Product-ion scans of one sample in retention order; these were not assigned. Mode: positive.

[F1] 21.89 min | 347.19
mass/charge	Relative
263.3228	53
269.3030	98
273.1499	57
275.0623	66
282.8267	54
285.0592	62
287.1198	136
288.1703	77
289.9600	58
301.1097	249
303.1820	51
304.2526	87
311.0487	154
315.1072	84
319.2044	82
328.2683	210
329.1477	999
329.8960	68

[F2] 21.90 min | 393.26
mass/charge	Relative
169.0757	70
237.2319	39
243.2573	59
265.2315	34
287.1758	33
305.2783	232
313.1512	49
334.1678	43
345.3627	58
347.1588	532
348.2349	95
349.1376	172
357.0217	191
363.2123	174
364.8159	36
374.3190	46
375.1553	999
376.1316	127

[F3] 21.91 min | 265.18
mass/charge	Relative
149.0111	21
181.0156	107
182.1082	999
205.1268	25
219.0294	35
247.0398	164

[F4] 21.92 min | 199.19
mass/charge	Relative
82.9632	236
83.9652	290
86.0990	130
93.1103	158
96.0337	142
96.9499	177
98.0167	225
110.9136	117
125.0200	131
129.1451	195
140.0847	125
143.0607	234
157.0370	330
157.9171	137
163.0527	221
171.0314	348
180.9733	999
182.1061	217

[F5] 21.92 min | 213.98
mass/charge	Relative
127.9072	194
130.1329	151
154.1420	119
157.1293	148
157.9650	437
168.1385	262
170.1328	189
171.1869	263
172.0468	553
172.9145	592
177.1264	108
184.1530	211
184.9849	279
186.0730	337
195.0669	696
196.0187	999
197.0377	413
198.1015	127

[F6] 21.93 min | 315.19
mass/charge	Relative
187.1596	133
195.2168	46
201.1192	39
204.9305	76
212.2630	52
241.0013	171
251.0765	83
253.1732	73
255.1924	106
259.0199	44
269.1257	182
271.2343	40
273.1537	69
279.0807	85
285.2416	67
287.1173	77
297.0999	999
298.1817	38

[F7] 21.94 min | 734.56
mass/charge	Relative
311.2864	132
332.2794	143
340.2285	215
401.2324	287
438.3717	160
440.3170	125
621.2516	138
623.8899	142
628.3163	157
641.1777	532
645.0710	256
654.7280	181
680.9360	240
688.1110	152
688.9205	175
705.7716	410
716.0973	999
717.5233	263

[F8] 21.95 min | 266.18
mass/charge	Relative
174.1954	30
177.2192	22
178.0912	31
181.0803	71
182.0468	589
183.0299	999
188.1455	22
206.0020	27
207.2392	29
220.2817	54
222.0327	32
224.1326	22
238.2300	60
248.0458	390
249.2810	41

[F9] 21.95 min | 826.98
mass/charge	Relative
427.6623	76
523.3649	101
558.9834	185
569.2145	79
628.1255	96
696.2812	78
707.4348	263
712.3677	123
719.1410	223
731.1151	229
753.1143	100
763.4883	150
783.5342	95
785.1414	133
791.1709	120
795.0452	77
808.4171	999
809.2836	567

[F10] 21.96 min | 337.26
mass/charge	Relative
178.1306	24
210.1280	37
231.2093	32
263.1161	24
265.2340	28
266.0780	32
275.1986	36
277.1761	114
291.1285	162
292.2296	80
295.1012	34
301.1879	134
307.1125	80
309.1685	30
319.1160	999
320.0363	148
322.0887	26
337.2550	95

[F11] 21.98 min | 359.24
mass/charge	Relative
267.1671	37
268.9026	37
270.9837	48
281.2547	38
298.1260	48
312.1672	38
313.0272	124
314.3729	43
316.1566	48
316.9684	62
323.1853	170
329.1322	83
330.1131	43
331.2223	61
332.1064	51
340.2370	43
341.1425	999
342.1277	169

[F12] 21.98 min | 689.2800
mass/charge	Relative
322.1389	191
376.9813	229
451.3510	142
453.3299	141
482.2417	123
500.9478	176
509.8801	188
606.0341	314
620.9010	174
626.2349	146
627.3796	205
629.2538	155
645.3760	334
652.3737	187
653.9495	311
658.2758	233
671.1367	999
671.7507	331

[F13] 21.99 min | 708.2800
mass/charge	Relative
312.1866	178
326.2655	197
469.3474	179
474.2993	192
587.9516	367
590.5911	192
604.9363	180
605.4893	151
607.6304	365
618.0605	152
639.3262	174
645.7190	190
647.0687	272
653.8558	582
661.7276	228
664.2386	999
690.1507	404
692.7529	208

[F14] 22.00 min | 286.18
mass/charge	Relative
144.0517	20
155.1292	26
156.8797	49
166.9773	117
183.9309	999
185.0366	69
212.0953	23
225.0130	21
226.1671	77
226.8036	35
228.1040	23
240.1798	47
244.1676	69
253.9434	46
256.2187	37
258.2333	75
268.0822	398
269.0458	50

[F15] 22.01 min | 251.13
mass/charge	Relative
121.1533	107
133.0941	140
135.0900	75
148.9718	177
153.1309	96
163.0479	156
173.0928	124
176.9541	809
186.9184	116
189.1358	71
191.1052	593
195.0926	163
204.9243	407
207.0953	77
209.0449	156
223.1098	103
233.0596	999
234.0993	109

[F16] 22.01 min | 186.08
mass/charge	Relative
59.9405	44
114.0492	23
126.0526	302
126.8893	74
138.0974	45
140.0356	57
142.0161	82
144.0690	350
153.9086	24
156.1784	27
158.0288	31
167.9687	999
168.8731	36

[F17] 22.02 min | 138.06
mass/charge	Relative
68.9003	72
82.0103	44
95.9401	999
96.9183	368
110.1218	67
111.0294	51
116.9240	30
120.0033	174
120.8332	71
138.0627	896

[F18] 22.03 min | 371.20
mass/charge	Relative
207.2244	35
245.0148	35
311.1490	104
315.0305	36
325.0749	140
327.2802	59
328.2132	56
329.0186	34
332.7087	37
335.2527	999
336.1550	54
341.1848	87
342.3952	112
343.2060	108
352.2654	74
353.0713	760
354.0832	130
362.3948	31

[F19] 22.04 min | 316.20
mass/charge	Relative
154.1359	64
184.8378	63
187.0347	370
188.1035	631
203.0616	55
208.2563	73
230.1063	57
252.2608	98
256.0752	209
270.0757	422
273.1593	84
274.0859	59
280.1778	97
284.1499	110
286.1934	78
288.1649	172
298.0885	999
299.0503	224

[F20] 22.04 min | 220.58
mass/charge	Relative
121.8496	57
137.9787	90
160.2075	70
160.9313	69
163.0843	44
164.0710	122
175.0058	198
176.0640	198
177.0175	162
177.9665	337
179.0546	270
191.1983	105
192.0214	420
193.1193	122
202.0625	844
203.0339	999
203.9394	268
205.1007	72

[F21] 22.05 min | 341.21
mass/charge	Relative
174.1163	45
230.2501	27
267.1961	31
281.1258	64
282.1876	29
295.1451	275
296.1231	161
297.2991	40
297.9799	43
298.8025	37
305.3478	93
309.0042	34
311.0876	33
313.0383	66
323.0927	999
324.1791	65
326.1959	63
327.1693	28

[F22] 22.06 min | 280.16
mass/charge	Relative
148.8741	454
149.9616	217
166.8345	705
167.9012	857
206.1105	66
208.0387	53
220.0478	48
221.0866	73
234.2016	180
235.1696	68
236.1958	85
239.1610	61
244.2785	62
250.0856	83
252.1133	52
262.1105	999
263.1751	164
265.2168	51

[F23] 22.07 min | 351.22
mass/charge	Relative
209.0910	27
211.2394	33
223.2093	26
235.0800	135
253.2544	27
277.2891	39
287.1930	67
289.3218	43
291.2737	44
292.9208	74
297.3020	39
305.1671	76
307.2675	65
315.1151	851
322.3399	31
323.2544	56
333.0620	999
334.0502	94

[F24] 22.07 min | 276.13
mass/charge	Relative
130.1191	51
163.0459	52
184.1484	66
185.8283	67
199.0820	49
203.9702	186
215.0877	49
215.9532	135
217.9735	76
230.1360	212
232.1870	151
233.2924	110
234.2095	159
235.0561	48
246.0127	86
248.2471	150
258.1182	999
259.2220	127

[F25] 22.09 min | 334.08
mass/charge	Relative
166.0007	61
221.1106	51
242.1563	43
243.1871	43
248.1225	68
263.1244	65
271.1428	62
280.2151	80
287.1281	69
288.0796	196
289.1891	48
297.2643	108
298.1999	50
301.2490	47
306.1591	136
315.1476	390
316.0993	999
317.3933	48

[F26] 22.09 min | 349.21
mass/charge	Relative
275.1209	32
277.2713	21
285.0501	21
287.1420	22
295.1806	222
303.1660	68
305.2193	52
306.9833	22
313.0876	145
319.0424	39
321.1332	40
322.1652	29
330.1007	55
331.1090	999
331.9511	43

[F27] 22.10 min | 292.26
mass/charge	Relative
205.1521	29
219.1068	999
230.2928	24
231.2321	31
232.1747	26
246.1810	83
247.1679	48
247.9753	31
249.1903	71
250.0591	61
251.1021	41
256.2632	45
260.1713	26
262.2125	40
264.2760	52
265.1188	31
274.1305	513
275.1101	125

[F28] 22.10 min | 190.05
mass/charge	Relative
90.9492	49
102.0553	62
120.0277	70
120.9355	39
126.1170	35
134.9013	36
140.0589	41
143.9652	101
145.0096	75
148.0480	324
149.0166	508
154.0425	166
159.9872	96
162.1876	110
171.1478	91
171.9852	999
172.9977	413
175.0814	81

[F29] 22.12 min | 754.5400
mass/charge	Relative
397.2030	24
465.4543	65
474.2342	67
571.4906	252
577.1185	34
594.9457	22
660.1957	68
672.4602	78
692.3815	53
695.2408	999
695.9374	76
696.4465	30
699.3986	39
708.0268	20
718.1202	40
735.6561	42
736.3795	98
737.0822	111

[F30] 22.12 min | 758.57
mass/charge	Relative
377.1495	117
405.1147	123
435.4826	184
518.6520	110
566.2010	136
610.2453	123
631.2126	222
650.4230	147
675.2957	160
690.7522	154
695.1606	107
714.9625	163
726.9235	122
728.1419	308
739.3391	175
740.2029	999
741.1235	392
749.1797	116

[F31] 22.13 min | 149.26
mass/charge	Relative
76.9817	67
80.9971	61
83.0556	32
104.0354	79
106.9217	636
108.1117	552
120.9307	999
124.0708	209
131.0611	576
132.0344	31

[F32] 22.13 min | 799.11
mass/charge	Relative
381.0833	60
500.3625	140
519.2042	86
535.8205	219
551.0977	419
624.5093	249
686.0379	292
718.8342	306
724.2937	158
733.4373	406
736.4996	267
737.3383	252
738.5085	299
739.2500	61
753.1735	213
757.2213	460
762.9050	416
781.1320	999

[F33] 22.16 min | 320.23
mass/charge	Relative
188.1039	28
206.2495	39
222.2426	34
227.1901	36
228.1911	38
233.2304	42
250.1805	31
260.1194	59
261.1137	71
262.1959	35
274.3138	84
275.0163	36
276.1532	46
278.2466	36
292.1675	71
302.1049	999
303.1676	54
306.1034	55

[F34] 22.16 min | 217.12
mass/charge	Relative
145.1120	125
154.8942	84
157.0285	199
158.1655	163
159.1345	123
161.0266	96
171.0650	943
172.0424	130
173.0725	281
174.9733	290
175.9873	145
181.1404	83
188.0123	90
189.1539	999
190.0859	86
198.9815	656
200.0113	200
201.9776	673

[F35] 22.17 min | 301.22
mass/charge	Relative
146.9589	36
187.2111	36
205.2044	41
240.1355	74
241.0366	97
243.0807	48
245.1369	102
255.1397	130
256.0895	78
257.2464	46
259.0542	63
265.0985	92
271.2119	94
272.2477	40
273.1574	75
283.1167	999
284.1330	193
301.2221	166

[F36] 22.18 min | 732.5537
mass/charge	Relative
359.3673	291
445.3251	224
455.4168	235
496.3069	999
605.2417	322
612.0944	187
634.2827	226
639.4922	174
644.3638	220
651.8220	327
660.1118	174
660.6658	419
670.1276	373
674.7950	597
688.0430	413
696.4236	247
714.2755	951
714.8597	169

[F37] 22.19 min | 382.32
mass/charge	Relative
231.1851	96
277.0419	79
282.2152	75
320.2060	99
321.2901	88
322.1401	76
324.2881	78
334.2102	113
335.9084	173
337.2599	767
338.2534	172
339.2737	97
340.3622	118
344.2280	83
345.8494	147
352.1662	178
364.1307	999
364.9781	487

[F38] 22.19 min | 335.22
mass/charge	Relative
148.9281	30
238.1957	52
251.2585	26
253.0779	55
265.2340	28
272.1118	46
273.1778	24
276.2800	26
281.1411	29
289.2128	126
290.2910	41
291.1888	79
299.2727	119
303.2843	37
307.1438	57
308.0869	29
317.0875	999
318.2033	92

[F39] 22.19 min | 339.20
mass/charge	Relative
154.0278	51
155.1573	53
209.1907	39
247.2247	234
248.1456	61
264.8041	116
275.0581	139
278.9085	87
293.0630	169
294.0684	68
295.0909	56
296.2388	48
298.3043	45
303.1701	149
311.2095	77
321.1374	999
322.2067	104
324.2726	48

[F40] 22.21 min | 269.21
mass/charge	Relative
149.1867	29
155.1071	225
205.1889	35
209.0045	23
211.2030	40
213.2008	43
223.1007	78
225.1489	28
225.8520	34
227.1271	50
228.0397	32
233.0050	78
237.0898	33
241.0579	76
251.0405	999
252.0725	72

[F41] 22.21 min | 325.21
mass/charge	Relative
211.0623	22
213.0970	53
219.1099	29
239.1707	29
251.0516	64
253.0794	31
261.0415	34
266.1024	23
268.1770	248
269.1117	999
279.1190	81
279.9666	35
281.2691	69
289.2214	89
293.1826	76
297.0963	61
307.0186	677
308.2009	55

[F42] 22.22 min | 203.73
mass/charge	Relative
121.0878	53
125.9390	833
137.9914	101
144.9460	50
146.9537	51
147.9442	61
157.0870	52
158.1984	51
158.9951	103
161.0811	160
161.9617	172
167.9913	424
175.0515	91
176.0886	173
184.9326	262
186.0389	999
187.1367	109
189.1360	65

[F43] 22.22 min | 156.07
mass/charge	Relative
72.9151	165
95.9846	98
97.0537	90
109.8788	389
110.9725	39
113.0609	21
113.9441	739
114.9434	38
125.8751	46
128.1193	84
137.9628	999
139.0845	79

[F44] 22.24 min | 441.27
mass/charge	Relative
313.2049	139
326.2570	121
341.3649	97
354.3690	101
359.3750	188
370.0798	101
376.3987	87
380.3496	129
381.3039	325
383.2950	160
395.2339	145
396.2043	192
397.2223	121
405.1992	187
411.2335	150
422.2432	258
423.0776	999
424.0439	301

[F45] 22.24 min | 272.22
mass/charge	Relative
89.8790	999
156.9791	38
169.1143	41
198.1072	43
212.0910	95
213.0426	64
218.2055	61
226.1148	78
228.1897	102
229.1279	72
229.8997	40
231.2289	66
240.0572	58
242.0879	57
244.0330	125
250.9776	39
254.0524	718
255.0684	155

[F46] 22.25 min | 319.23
mass/charge	Relative
175.0403	39
184.9980	28
221.0436	37
229.1140	31
242.9190	35
255.1929	42
256.9176	28
258.9891	93
259.9191	39
262.9552	32
273.0219	176
275.1986	98
283.1916	116
286.9356	39
289.1493	43
290.9438	84
301.1076	999
302.2626	86

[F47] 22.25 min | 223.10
mass/charge	Relative
136.1584	85
148.0201	75
148.9225	72
158.9155	64
162.9666	361
167.0175	65
176.9329	834
178.1517	103
179.0332	86
180.0753	61
181.1431	214
187.0200	78
195.0966	251
204.1507	197
205.0353	999
206.1490	200
207.1810	166
207.9588	82

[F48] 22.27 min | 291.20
mass/charge	Relative
151.1576	41
189.0451	34
199.1687	50
218.1777	39
228.1836	33
230.1982	34
231.1502	61
232.2252	41
245.1512	81
246.0964	87
247.1139	91
248.0290	48
249.1658	999
255.1924	96
261.2130	49
263.0505	97
273.0414	768
274.1567	114

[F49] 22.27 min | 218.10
mass/charge	Relative
108.1048	50
125.9649	328
137.9612	65
148.1337	112
158.8806	62
161.0644	55
162.0569	53
167.9053	706
172.1121	152
174.0373	114
175.0178	120
175.9672	152
176.9100	98
186.1129	379
190.1048	142
191.0056	67
199.9916	999
200.9471	110

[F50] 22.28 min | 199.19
mass/charge	Relative
79.9256	55
80.9426	43
82.8692	46
84.0948	75
94.9087	45
97.0299	142
97.9161	50
107.9608	39
111.0366	41
115.0569	53
129.0713	55
143.0624	80
157.0753	190
158.0313	53
163.1195	96
167.1296	39
170.9867	113
181.0224	999

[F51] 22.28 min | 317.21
mass/charge	Relative
193.2020	35
205.1302	77
215.1129	39
218.2294	37
253.1936	60
254.0774	33
254.9736	35
257.2395	74
271.0891	215
272.1495	29
273.1310	80
275.1773	68
281.1771	52
285.0292	30
287.0556	60
299.0445	999
300.2450	44
302.3015	54

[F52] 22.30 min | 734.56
mass/charge	Relative
365.1450	131
374.1499	154
461.2704	297
476.5360	138
478.2955	275
532.4464	139
562.5135	137
606.2998	145
614.0792	179
621.9243	180
655.4086	165
662.1763	129
675.4838	240
681.0707	270
698.1884	176
704.3740	220
715.8822	343
716.7277	999

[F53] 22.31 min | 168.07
mass/charge	Relative
95.9845	35
98.1132	80
107.9838	36
109.0963	74
122.0560	48
124.0236	202
125.0664	47
125.9785	999
126.9055	63
137.9884	472
140.1550	227
149.9630	516
151.1331	210

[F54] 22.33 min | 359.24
mass/charge	Relative
155.0231	58
185.0963	100
216.1381	43
233.1140	84
243.1873	55
251.1236	36
271.6955	52
277.1202	47
298.9617	57
300.3652	44
313.1374	115
315.1210	125
323.1336	131
329.0752	77
331.0933	42
340.3235	167
341.0957	999
342.2266	207

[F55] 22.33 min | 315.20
mass/charge	Relative
172.9847	52
185.1022	73
187.1344	128
189.1895	48
241.1666	178
254.2010	50
255.0156	71
257.2477	40
269.0782	77
269.9349	97
271.1404	115
272.0947	48
273.1494	87
279.0440	87
287.2764	54
297.0353	999
297.7664	40
298.3447	50

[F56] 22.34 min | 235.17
mass/charge	Relative
124.9037	35
138.9097	45
161.0960	40
162.8974	31
164.9961	33
171.1891	35
174.9805	107
176.1265	49
176.9089	33
179.0310	696
188.9784	237
190.9610	70
193.1302	84
199.2332	72
207.1156	236
217.0622	999
218.0345	170
227.2859	46

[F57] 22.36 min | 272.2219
mass/charge	Relative
89.8674	864
90.8788	232
171.1192	67
182.0353	52
191.1172	51
199.0585	90
213.2103	67
214.1043	178
217.0771	71
227.1007	114
228.0485	77
230.1788	65
231.2557	73
237.0530	83
241.0435	107
245.0353	196
255.1220	999
256.0562	150

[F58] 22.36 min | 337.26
mass/charge	Relative
249.1949	29
259.1761	27
263.1690	26
273.1049	32
275.1619	21
277.1780	55
278.0674	24
279.1801	24
289.0665	25
291.2081	58
292.1783	55
293.2650	49
295.8970	40
301.2654	128
305.0992	47
309.0648	79
319.0948	999
320.2322	138

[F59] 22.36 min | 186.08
mass/charge	Relative
59.9278	23
107.9809	20
125.9597	255
127.0695	62
138.0720	47
139.9398	53
142.0603	67
143.9660	160
158.1375	27
167.9803	999
169.0490	46

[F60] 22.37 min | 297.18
mass/charge	Relative
171.0531	177
209.0533	51
211.1869	96
215.1608	184
225.0820	146
227.1610	50
235.1821	55
237.1510	122
239.1667	184
241.2196	76
251.1492	126
252.2802	44
253.2063	175
255.2215	155
260.0700	52
261.1437	254
269.2350	320
279.0504	999

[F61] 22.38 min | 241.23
mass/charge	Relative
155.0554	33
156.1573	29
163.1578	27
181.1618	60
182.2299	21
185.1790	33
195.1682	79
196.1451	94
197.2201	32
198.0118	27
199.1396	138
200.0178	27
205.2052	200
209.2568	52
211.1854	31
213.0969	179
223.0644	999
224.0613	99

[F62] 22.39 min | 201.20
mass/charge	Relative
70.9563	120
83.9478	121
85.9560	158
87.9703	999
88.9965	568
102.0158	914
103.0482	319
116.1531	266
117.0462	213
130.0679	114
131.0304	188
154.9690	120
159.0514	461
159.8269	376
164.9874	124
173.2068	523
183.0182	903
184.2187	193

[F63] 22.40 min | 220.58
mass/charge	Relative
95.0393	75
161.1828	81
162.0855	81
163.0908	89
164.1563	88
165.1549	87
174.1385	75
175.1235	204
176.0459	126
178.1566	233
179.1129	149
179.8717	58
192.1364	273
193.1399	110
202.0160	999
203.0898	768
204.1398	194
205.2430	71

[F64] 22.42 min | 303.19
mass/charge	Relative
161.1112	51
173.0686	42
213.9077	54
215.1530	91
219.1080	61
239.1381	46
241.2152	70
243.1431	86
244.1663	77
257.1197	156
259.1768	88
261.1130	143
262.9944	51
267.1769	134
273.1380	54
284.3522	86
285.1539	999
286.2304	124

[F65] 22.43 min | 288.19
mass/charge	Relative
128.1593	75
176.0187	73
177.1015	219
216.0625	102
228.1715	145
229.1702	91
230.1086	125
242.0450	130
244.1331	299
245.1320	153
246.0706	181
247.2672	396
252.0793	82
260.2100	179
269.1338	117
270.0947	999
271.1078	270
272.9895	129

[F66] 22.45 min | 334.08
mass/charge	Relative
259.2576	11
262.2097	8
269.1852	8
272.0627	22
274.1453	12
287.2896	10
288.1291	17
289.1354	12
290.1443	19
291.2998	9
298.2400	12
302.0712	10
304.1347	12
306.0701	20
315.1570	62
316.0296	126
316.9435	19
334.0753	999

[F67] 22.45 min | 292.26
mass/charge	Relative
124.0420	30
165.0290	31
166.1390	33
178.1634	21
194.1883	20
210.1962	20
219.1066	999
232.1691	62
246.2612	54
247.2277	75
248.1580	50
250.2299	38
250.9533	25
256.2475	48
262.2007	33
264.2053	35
274.1826	484
275.1445	118

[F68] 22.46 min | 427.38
mass/charge	Relative
128.9713	119
243.2248	71
269.0438	161
287.0127	69
339.1844	63
345.3220	53
363.1196	59
367.0316	86
369.3214	50
381.4430	63
384.2901	160
386.0555	62
391.2430	217
392.1277	49
397.3653	63
399.2349	126
409.0438	999
410.3012	135

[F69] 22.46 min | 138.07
mass/charge	Relative
69.0641	34
95.0717	98
95.9093	999
96.8983	318
107.0278	24
110.0064	526
110.9089	75
119.9260	339
120.9563	278
136.0489	20

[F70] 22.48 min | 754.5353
mass/charge	Relative
336.3035	51
383.1754	73
455.3021	80
571.5441	410
594.4177	48
625.6740	70
626.4589	83
648.3467	36
659.0099	44
691.3461	63
692.9431	31
695.4053	999
699.8428	51
707.9831	55
709.6992	38
718.3205	62
736.3870	192
737.3165	151

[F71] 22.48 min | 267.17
mass/charge	Relative
98.9503	116
154.9191	86
177.1614	56
190.1445	56
191.1608	59
206.0493	85
207.0936	126
208.1381	83
211.0684	334
221.0381	183
223.2092	90
225.2276	156
231.1193	180
235.1423	88
238.1355	81
239.1711	281
249.0522	999
250.0059	103

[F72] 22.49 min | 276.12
mass/charge	Relative
162.0231	71
168.1717	72
190.0664	54
202.0490	104
216.1807	69
217.0974	70
218.1714	71
220.1320	92
230.1358	255
233.1157	59
234.0244	123
239.9013	73
247.0850	105
248.0848	142
257.0890	113
258.0458	999
258.9875	219
261.1661	85

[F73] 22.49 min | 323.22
mass/charge	Relative
123.1135	63
223.1418	57
235.2743	44
247.1984	48
249.2806	82
263.2182	61
265.1771	59
268.2296	200
276.0847	65
276.9978	155
279.1684	130
281.1298	101
287.1338	86
291.1791	44
293.0774	143
295.1955	88
305.0881	999
306.3445	51

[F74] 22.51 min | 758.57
mass/charge	Relative
260.1431	412
264.8326	803
329.2034	425
362.2581	604
472.9957	386
509.3966	868
510.8092	470
566.2621	611
582.4162	863
607.8973	733
669.2045	373
677.3043	440
695.2432	631
696.3191	611
725.8943	578
740.4927	599
741.1573	534
743.2979	999

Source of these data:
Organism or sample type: Ircinia campana
MS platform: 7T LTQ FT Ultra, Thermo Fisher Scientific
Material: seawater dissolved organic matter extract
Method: reverse phase LC, positive ESI, FT-ICR
Setting: near-shore hard bottom reef
Treatment: inhalant reef water
Dataset: MetaboLights MTBLS281 - GNPS Sponge exhalent seawater contains a unique chemical profile of dissolved organic matter
